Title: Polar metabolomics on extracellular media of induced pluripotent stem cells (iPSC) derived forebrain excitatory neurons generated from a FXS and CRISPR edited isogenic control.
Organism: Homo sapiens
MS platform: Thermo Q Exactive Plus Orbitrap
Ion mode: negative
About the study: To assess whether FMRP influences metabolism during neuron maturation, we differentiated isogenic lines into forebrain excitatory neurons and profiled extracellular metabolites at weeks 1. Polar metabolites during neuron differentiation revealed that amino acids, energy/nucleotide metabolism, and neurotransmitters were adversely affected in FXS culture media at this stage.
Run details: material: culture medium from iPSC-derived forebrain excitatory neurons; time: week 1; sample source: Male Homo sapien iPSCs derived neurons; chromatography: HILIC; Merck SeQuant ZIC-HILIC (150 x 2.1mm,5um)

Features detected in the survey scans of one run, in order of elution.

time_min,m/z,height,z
0.08,206.163,3.7e4,-
0.13,185.154,5.1e4,-
0.13,181.072,3.9e4,-
0.16,145.015,3.3e4,-
0.18,151.039,3.7e4,-
0.25,194.056,6.5e4,-
0.25,122.966,5.4e4,-
0.25,204.052,4.5e4,-
0.25,111.008,4.2e4,-
0.25,217.109,3.8e4,-
0.25,128.071,3.5e4,-
0.25,221.058,3.0e4,-
0.28,117.020,2.8e5,-
0.28,106.036,1.1e5,-
0.28,191.118,5.8e4,-
0.28,93.019,4.8e4,-
0.30,174.030,7.7e4,-
0.30,162.041,5.1e4,-
0.30,131.090,3.7e4,-
0.30,80.010,3.7e4,-
0.30,235.083,3.4e4,-
0.38,201.041,6.1e4,-
0.38,214.092,5.4e4,-
0.38,127.014,4.4e4,-
0.38,91.012,3.7e4,-
0.38,223.083,3.2e4,-
0.40,117.020,3.1e5,-
0.40,149.082,1.1e5,-
0.40,112.050,8.2e4,-
0.40,164.057,8.0e4,-
0.40,103.029,6.9e4,-
0.40,72.992,6.8e4,-
0.40,134.059,6.6e4,-
0.40,153.066,6.6e4,-
0.40,182.056,6.4e4,-
0.40,186.041,6.4e4,-
0.40,84.044,6.0e4,-
0.40,174.086,6.0e4,-
0.40,188.046,5.8e4,-
0.40,178.081,5.4e4,-
